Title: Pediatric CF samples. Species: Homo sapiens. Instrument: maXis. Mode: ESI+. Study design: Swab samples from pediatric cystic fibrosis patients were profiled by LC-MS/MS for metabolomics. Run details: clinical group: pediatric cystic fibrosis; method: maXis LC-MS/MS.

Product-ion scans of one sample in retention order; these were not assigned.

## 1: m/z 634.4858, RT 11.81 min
#                Product m/z      intensity [%]
==================================================
1                279.2835         7.3
2                283.2599         100.0
3                284.2644         31.8
4                307.2693         4.9
5                319.1860         12.8
6                320.1830         5.4
7                351.2220         9.4
8                351.2499         7.7
9                352.2307         7.1
10               631.4811         12.2

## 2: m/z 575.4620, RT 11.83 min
#                Product m/z      intensity [%]
==================================================
1                227.1980         50.0
2                261.1048         9.2
3                261.1420         11.6
4                299.2025         8.9
5                327.2267         9.7
6                337.1001         13.8
7                345.2303         22.0
8                347.2449         14.5
9                573.4456         40.3
10               575.4637         100.0

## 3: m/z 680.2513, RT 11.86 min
#                Product m/z      intensity [%]
==================================================
1                227.1982         3.6
2                283.2618         16.7
3                284.2663         5.1
4                327.2194         4.2
5                337.1031         57.4
6                338.1054         16.1
7                365.1334         100.0
8                366.1372         28.6
9                369.2322         3.5
10               611.4595         3.8

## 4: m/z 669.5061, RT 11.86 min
#                Product m/z      intensity [%]
==================================================
1                365.1391         22.7
2                383.2231         15.1
3                385.2311         100.0
4                386.2287         17.5
5                387.2449         20.4
6                447.2855         14.4
7                666.5729         22.7
8                667.4531         63.9
9                667.7858         82.0
10               669.5021         74.4

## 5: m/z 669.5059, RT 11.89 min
#                Product m/z      intensity [%]
==================================================
1                351.7182         16.4
2                365.1353         16.8
3                385.2302         100.0
4                386.2415         17.2
5                666.5302         19.9
6                666.5672         24.0
7                667.4521         67.7
8                667.5627         18.1
9                667.7811         43.4
10               669.5123         53.4

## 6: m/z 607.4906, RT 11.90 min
#                Product m/z      intensity [%]
==================================================
1                119.0835         10.9
2                135.1135         21.9
3                247.2395         38.1
4                265.2498         22.5
5                311.2928         29.4
6                323.1908         13.7
7                327.2268         32.7
8                379.2780         31.0
9                605.4521         11.2
10               607.4882         100.0

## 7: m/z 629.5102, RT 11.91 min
#                Product m/z      intensity [%]
==================================================
1                283.2616         100.0
2                313.2708         18.0
3                314.2716         8.1
4                319.1878         22.7
5                319.2241         20.7
6                339.2859         18.1
7                577.5211         23.8
8                578.5273         12.2
9                627.4890         14.3
10               629.5111         45.7

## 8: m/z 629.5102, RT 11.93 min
#                Product m/z      intensity [%]
==================================================
1                283.2614         100.0
2                284.2636         9.9
3                301.2133         8.1
4                313.2743         11.9
5                319.1867         19.6
6                319.2225         22.1
7                343.2224         17.6
8                577.5123         15.0
9                627.4932         11.4
10               629.5113         70.3

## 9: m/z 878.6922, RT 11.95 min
#                Product m/z      intensity [%]
==================================================
1                227.1980         100.0
2                228.2029         19.4
3                291.2692         3.7
4                307.2612         7.3
5                309.2766         90.6
6                310.2789         16.3
7                311.2922         3.4
8                874.6612         2.8
9                876.7027         3.5
10               878.6910         39.3

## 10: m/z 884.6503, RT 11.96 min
#                Product m/z      intensity [%]
==================================================
1                227.1955         9.2
2                309.2804         33.4
3                310.2790         17.0
4                557.4189         9.8
5                583.4590         7.5
6                880.6801         13.6
7                881.6721         39.7
8                882.6677         22.1
9                882.8846         7.5
10               884.6498         100.0

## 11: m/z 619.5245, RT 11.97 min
#                Product m/z      intensity [%]
==================================================
1                135.0780         1.6
2                269.2478         2.5
3                275.1606         2.2
4                277.1558         2.0
5                277.2112         2.2
6                310.2827         3.0
7                311.2852         5.9
8                616.5349         5.8
9                617.5335         6.8
10               619.5222         100.0

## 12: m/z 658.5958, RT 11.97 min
#                Product m/z      intensity [%]
==================================================
1                117.0887         2.9
2                177.1087         2.8
3                309.2754         100.0
4                310.2773         16.6
5                311.2861         5.9
6                339.2908         6.5
7                373.2260         3.0
8                505.3250         3.0
9                603.5298         5.2
10               604.5305         5.4

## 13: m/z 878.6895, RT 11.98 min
#                Product m/z      intensity [%]
==================================================
1                133.0827         5.9
2                227.1966         100.0
3                228.2018         10.5
4                307.2588         15.2
5                309.2763         76.4
6                310.2823         18.1
7                311.2869         7.7
8                875.6631         4.3
9                876.7241         4.2
10               878.6900         40.6

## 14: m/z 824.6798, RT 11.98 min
#                Product m/z      intensity [%]
==================================================
1                117.0873         10.1
2                165.1263         4.8
3                186.1198         4.7
4                255.2283         100.0
5                256.2339         15.4
6                271.2706         8.0
7                315.2862         4.6
8                737.4945         5.9
9                821.6595         7.5
10               822.6491         4.6

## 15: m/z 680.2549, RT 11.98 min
#                Product m/z      intensity [%]
==================================================
1                283.2571         10.9
2                284.2598         2.4
3                337.1047         29.4
4                338.1031         6.7
5                365.1329         100.0
6                366.1361         14.1
7                395.2504         2.7
8                397.2704         4.1
9                677.5226         3.0
10               677.5660         2.4

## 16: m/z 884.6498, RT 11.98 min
#                Product m/z      intensity [%]
==================================================
1                177.1085         8.1
2                227.1935         12.9
3                309.2717         16.5
4                310.2897         10.9
5                311.2916         21.3
6                325.1834         10.3
7                880.6552         7.6
8                881.6630         47.8
9                882.6682         45.4
10               884.6551         100.0

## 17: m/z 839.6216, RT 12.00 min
#                Product m/z      intensity [%]
==================================================
1                227.1983         17.1
2                228.2003         9.9
3                309.2780         13.3
4                310.2780         10.1
5                621.4161         4.3
6                737.5162         4.3
7                835.6575         4.5
8                836.6649         5.7
9                837.6318         14.9
10               839.6222         100.0

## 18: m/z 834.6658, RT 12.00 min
#                Product m/z      intensity [%]
==================================================
1                227.1973         100.0
2                228.2024         16.5
3                229.2019         3.6
4                307.2634         12.8
5                309.2747         79.3
6                310.2763         14.3
7                311.2908         7.8
8                365.1298         4.4
9                831.6828         3.7
10               834.6614         14.0

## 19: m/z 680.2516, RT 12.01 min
#                Product m/z      intensity [%]
==================================================
1                283.2613         12.9
2                284.2639         3.8
3                337.1023         58.4
4                338.1035         8.3
5                365.1335         100.0
6                366.1364         19.5
7                367.1448         5.1
8                395.2491         7.3
9                397.2658         9.3
10               677.5259         4.8

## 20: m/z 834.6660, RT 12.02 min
#                Product m/z      intensity [%]
==================================================
1                227.1970         100.0
2                228.1997         13.7
3                307.2613         6.7
4                309.2752         99.0
5                310.2809         18.9
6                311.2899         4.0
7                353.3044         2.5
8                365.1385         2.9
9                831.6506         4.6
10               834.6664         33.9

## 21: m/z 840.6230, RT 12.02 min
#                Product m/z      intensity [%]
==================================================
1                96.0851          4.1
2                117.0878         5.8
3                175.1283         4.9
4                227.1953         8.1
5                309.2753         8.9
6                310.2834         5.5
7                311.2852         8.2
8                621.4212         8.2
9                837.6339         6.6
10               840.6230         100.0

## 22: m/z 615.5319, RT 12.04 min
#                Product m/z      intensity [%]
==================================================
1                301.1802         5.5
2                309.2762         100.0
3                310.2790         31.2
4                311.2936         11.5
5                313.2714         19.1
6                333.2763         6.8
7                339.2834         13.3
8                340.2939         5.0
9                577.5162         6.0
10               615.5298         47.9

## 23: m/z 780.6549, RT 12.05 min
#                Product m/z      intensity [%]
==================================================
1                177.1075         4.8
2                231.1784         5.0
3                255.2294         100.0
4                256.2304         24.3
5                297.2747         9.3
6                311.2914         5.9
7                613.5091         8.5
8                614.5215         6.3
9                777.6603         5.5
10               780.6594         18.2

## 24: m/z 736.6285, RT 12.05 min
#                Product m/z      intensity [%]
==================================================
1                179.1048         5.7
2                221.1358         5.3
3                255.2299         100.0
4                256.2347         9.2
5                283.2590         9.8
6                297.2837         18.3
7                309.2742         6.5
8                453.2965         7.9
9                733.6198         7.5
10               736.6270         14.0

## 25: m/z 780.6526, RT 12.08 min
#                Product m/z      intensity [%]
==================================================
1                133.0854         7.5
2                255.2277         100.0
3                256.2372         13.7
4                283.2679         7.8
5                284.2670         6.7
6                297.2774         9.0
7                613.5190         13.4
8                614.5240         6.4
9                778.6137         6.5
10               780.6558         14.1

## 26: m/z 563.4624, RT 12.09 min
#                Product m/z      intensity [%]
==================================================
1                109.0942         7.3
2                139.1069         5.0
3                149.1270         8.2
4                165.1601         6.2
5                247.2396         13.3
6                279.2332         7.4
7                363.2828         33.3
8                364.2906         21.9
9                561.3966         7.1
10               563.4630         100.0

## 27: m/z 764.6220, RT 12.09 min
#                Product m/z      intensity [%]
==================================================
1                117.0866         12.3
2                227.1985         90.9
3                255.2291         22.7
4                281.2447         18.3
5                283.2621         100.0
6                284.2637         19.3
7                309.2794         10.9
8                505.3346         10.6
9                737.5042         11.2
10               764.6282         9.9

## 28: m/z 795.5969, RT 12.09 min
#                Product m/z      intensity [%]
==================================================
1                227.1974         6.6
2                228.1970         11.2
3                281.2448         3.0
4                309.2766         6.0
5                310.2776         4.9
6                312.2967         3.0
7                791.6263         3.2
8                792.5850         18.5
9                793.6017         31.4
10               795.5902         100.0

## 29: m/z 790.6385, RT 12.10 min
#                Product m/z      intensity [%]
==================================================
1                227.1989         100.0
2                228.1978         26.0
3                229.2025         5.6
4                307.2618         16.5
5                309.2768         94.2
6                310.2815         13.9
7                311.2933         6.9
8                786.6180         6.0
9                787.6157         7.8
10               790.6443         9.4

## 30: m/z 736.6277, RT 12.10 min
#                Product m/z      intensity [%]
==================================================
1                255.2267         100.0
2                256.2295         30.4
3                283.2592         34.5
4                292.1913         8.4
5                327.2198         8.9
6                339.3248         8.9
7                451.2857         8.9
8                453.3001         11.8
9                733.5473         11.0
10               736.6299         26.5

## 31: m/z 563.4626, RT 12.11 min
#                Product m/z      intensity [%]
==================================================
1                107.0797         3.7
2                121.0960         5.5
3                135.1130         4.0
4                181.1155         4.0
5                265.2481         11.6
6                335.2466         6.0
7                363.2880         35.5
8                364.2855         14.7
9                561.4481         4.0
10               563.4639         100.0

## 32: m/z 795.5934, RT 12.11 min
#                Product m/z      intensity [%]
==================================================
1                227.1961         9.9
2                228.2011         6.5
3                309.2783         7.8
4                310.2786         6.5
5                311.2830         5.4
6                791.6389         2.2
7                792.6006         6.5
8                792.6631         2.2
9                793.6077         13.6
10               795.5952         100.0

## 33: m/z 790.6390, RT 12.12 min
#                Product m/z      intensity [%]
==================================================
1                227.1976         100.0
2                228.2006         14.6
3                307.2585         10.8
4                309.2756         72.6
5                310.2804         22.1
6                311.2893         3.7
7                786.6124         2.3
8                787.6094         2.1
9                787.6519         2.5
10               790.6383         14.9

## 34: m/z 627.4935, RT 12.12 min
#                Product m/z      intensity [%]
==================================================
1                237.2188         9.6
2                247.2384         17.2
3                265.2505         19.0
4                311.2576         9.4
5                313.2720         25.4
6                317.2048         80.4
7                318.2091         23.6
8                339.2873         30.0
9                625.4947         11.7
10               627.4927         100.0

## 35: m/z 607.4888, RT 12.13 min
#                Product m/z      intensity [%]
==================================================
1                135.1138         3.1
2                247.2384         5.2
3                265.2460         3.0
4                325.2110         6.1
5                326.2141         3.9
6                327.2270         11.4
7                379.2785         40.0
8                380.2842         8.3
9                605.5059         2.6
10               607.4894         100.0

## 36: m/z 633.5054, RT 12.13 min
#                Product m/z      intensity [%]
==================================================
1                283.2598         40.4
2                284.2624         6.3
3                313.2737         12.0
4                327.2267         5.6
5                339.2905         6.6
6                349.2030         8.9
7                351.2481         12.5
8                379.2807         25.4
9                631.4774         8.8
10               633.5039         100.0

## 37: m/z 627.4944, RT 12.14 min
#                Product m/z      intensity [%]
==================================================
1                95.0813          10.8
2                237.2162         15.0
3                265.2498         17.9
4                313.2707         15.2
5                317.2063         95.5
6                318.2124         23.6
7                339.2864         31.7
8                345.2363         11.9
9                349.2091         11.1
10               627.4929         100.0

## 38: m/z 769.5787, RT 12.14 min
#                Product m/z      intensity [%]
==================================================
1                154.1017         7.6
2                262.2481         16.2
3                284.2617         12.7
4                349.2090         8.5
5                485.2770         10.0
6                485.3180         7.9
7                631.4755         7.3
8                633.5042         7.6
9                767.6039         43.3
10               769.5811         100.0

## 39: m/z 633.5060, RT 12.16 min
#                Product m/z      intensity [%]
==================================================
1                283.2619         45.8
2                284.2632         6.8
3                313.2700         6.4
4                319.1837         7.3
5                339.2886         5.8
6                349.2124         7.8
7                351.2493         11.9
8                379.2808         33.4
9                380.2829         6.6
10               633.5060         100.0

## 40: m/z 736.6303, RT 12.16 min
#                Product m/z      intensity [%]
==================================================
1                113.0565         4.3
2                133.0788         4.2
3                255.2285         100.0
4                256.2327         30.3
5                283.2651         10.3
6                297.2777         6.5
7                453.2944         6.9
8                509.4124         3.6
9                687.1176         3.5
10               736.6263         8.2

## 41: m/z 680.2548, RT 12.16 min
#                Product m/z      intensity [%]
==================================================
1                117.0887         2.7
2                233.1718         2.7
3                255.2351         6.2
4                256.2295         2.8
5                283.2621         3.1
6                337.1031         46.9
7                338.1051         10.9
8                365.1343         100.0
9                366.1364         27.6
10               367.1372         5.2

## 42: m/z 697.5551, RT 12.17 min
#                Product m/z      intensity [%]
==================================================
1                132.0994         7.2
2                255.2270         13.6
3                256.2269         9.9
4                305.2497         6.1
5                383.2189         7.4
6                387.2473         8.5
7                561.4492         9.5
8                631.4731         13.6
9                695.5840         20.9
10               697.5567         100.0

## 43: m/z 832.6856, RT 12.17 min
#                Product m/z      intensity [%]
==================================================
1                177.1089         9.5
2                227.1990         59.0
3                307.2614         100.0
4                308.2660         38.2
5                309.2760         49.1
6                337.1002         15.8
7                338.1064         12.4
8                829.6389         45.2
9                830.6375         26.7
10               832.6872         19.7

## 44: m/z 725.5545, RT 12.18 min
#                Product m/z      intensity [%]
==================================================
1                227.1941         6.6
2                255.2313         6.0
3                283.2592         5.0
4                284.2702         5.1
5                331.2641         6.0
6                583.4768         5.7
7                659.5250         10.2
8                721.5625         4.8
9                723.5692         18.5
10               725.5539         100.0

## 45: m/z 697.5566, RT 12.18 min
#                Product m/z      intensity [%]
==================================================
1                255.2260         13.7
2                307.2585         4.7
3                309.2796         6.7
4                311.2928         6.5
5                396.3429         5.0
6                561.4501         6.8
7                562.4445         4.7
8                695.5732         34.7
9                695.9754         5.4
10               697.5560         100.0

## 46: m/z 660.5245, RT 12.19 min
#                Product m/z      intensity [%]
==================================================
1                309.2771         100.0
2                310.2802         24.3
3                311.2851         20.3
4                339.2827         5.2
5                361.2344         6.8
6                379.2763         27.5
7                380.2812         7.1
8                563.3694         5.7
9                658.5354         8.5
10               660.5282         37.1

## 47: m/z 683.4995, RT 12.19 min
#                Product m/z      intensity [%]
==================================================
1                115.0697         23.4
2                337.1021         34.1
3                338.1092         28.2
4                339.1147         17.0
5                365.1368         69.0
6                366.1392         100.0
7                367.1381         32.1
8                541.4139         17.9
9                680.5441         27.0
10               681.5585         53.7

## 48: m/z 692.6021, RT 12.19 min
#                Product m/z      intensity [%]
==================================================
1                93.0679          4.2
2                239.1241         4.0
3                255.2293         100.0
4                256.2338         14.7
5                283.2613         18.0
6                284.2655         4.7
7                297.2777         11.1
8                309.2715         9.7
9                690.5865         4.2
10               692.5935         5.2

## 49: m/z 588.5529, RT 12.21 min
#                Product m/z      intensity [%]
==================================================
1                131.0640         1.7
2                135.1126         1.5
3                227.1982         2.7
4                237.2160         1.9
5                241.2165         2.4
6                283.2605         100.0
7                284.2646         18.3
8                285.2723         1.6
9                305.2472         2.5
10               586.4777         2.3

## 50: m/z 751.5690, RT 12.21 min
#                Product m/z      intensity [%]
==================================================
1                117.0863         3.2
2                175.1292         2.9
3                227.1965         4.0
4                228.1977         3.9
5                281.2462         3.9
6                307.2559         3.1
7                309.2809         4.9
8                357.2711         5.3
9                749.5956         13.7
10               751.5686         100.0

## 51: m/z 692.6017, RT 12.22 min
#                Product m/z      intensity [%]
==================================================
1                119.0812         6.4
2                255.2289         100.0
3                256.2329         30.7
4                283.2668         11.5
5                284.2731         6.7
6                297.2752         26.8
7                298.2766         5.1
8                309.2736         7.1
9                689.5461         6.4
10               690.5211         5.8

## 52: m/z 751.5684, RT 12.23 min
#                Product m/z      intensity [%]
==================================================
1                145.0954         1.5
2                227.1991         5.6
3                309.2744         5.2
4                310.2762         3.1
5                311.2766         1.6
6                323.1970         1.7
7                467.2705         2.0
8                748.5798         2.0
9                749.5945         15.8
10               751.5682         100.0

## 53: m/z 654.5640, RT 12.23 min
#                Product m/z      intensity [%]
==================================================
1                121.0973         10.6
2                247.2390         18.2
3                265.2502         44.3
4                266.2544         11.3
5                309.2773         12.8
6                337.1028         100.0
7                338.1042         26.6
8                339.2900         52.0
9                345.2360         11.0
10               651.5537         10.2

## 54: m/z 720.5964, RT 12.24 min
#                Product m/z      intensity [%]
==================================================
1                227.1965         100.0
2                228.2006         14.0
3                281.2449         50.5
4                282.2482         16.6
5                283.2599         94.8
6                284.2632         25.5
7                309.2789         15.6
8                311.2932         12.3
9                717.5801         25.7
10               718.6122         13.2

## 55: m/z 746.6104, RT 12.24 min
#                Product m/z      intensity [%]
==================================================
1                227.1980         94.1
2                228.2013         23.8
3                307.2594         15.7
4                308.2631         6.0
5                309.2338         4.5
6                309.2765         100.0
7                310.2781         19.2
8                742.5854         8.1
9                743.5811         4.6
10               746.6102         5.6

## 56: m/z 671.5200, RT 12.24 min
#                Product m/z      intensity [%]
==================================================
1                263.2325         7.6
2                281.2444         15.6
3                301.1709         8.5
4                387.2506         98.5
5                388.2495         23.6
6                389.2621         7.5
7                535.4274         14.8
8                668.1108         10.1
9                669.5228         10.2
10               671.5201         100.0

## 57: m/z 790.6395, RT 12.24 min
#                Product m/z      intensity [%]
==================================================
1                227.1985         64.8
2                228.1997         17.4
3                289.2452         9.0
4                307.2613         100.0
5                308.2666         25.0
6                309.2748         81.5
7                310.2808         19.2
8                311.2838         9.0
9                787.6149         11.7
10               790.6285         14.1

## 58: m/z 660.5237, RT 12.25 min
#                Product m/z      intensity [%]
==================================================
1                120.0751         7.4
2                166.0835         14.0
3                309.2772         51.9
4                310.2770         5.7
5                311.2906         17.3
6                379.2804         90.6
7                380.2858         26.4
8                657.5245         4.6
9                658.5456         4.8
10               660.5239         100.0

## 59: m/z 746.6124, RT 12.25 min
#                Product m/z      intensity [%]
==================================================
1                227.1972         90.6
2                228.2004         10.3
3                281.2472         4.2
4                307.2604         12.7
5                308.2609         4.0
6                309.2765         100.0
7                310.2802         23.7
8                742.5834         4.7
9                743.5929         5.3
10               746.6166         6.0

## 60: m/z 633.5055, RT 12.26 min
#                Product m/z      intensity [%]
==================================================
1                283.2597         67.4
2                284.2631         18.9
3                313.2681         11.7
4                327.2252         26.7
5                339.2813         8.9
6                349.2094         65.8
7                562.4478         8.0
8                563.4565         9.0
9                631.4670         29.8
10               633.5037         100.0
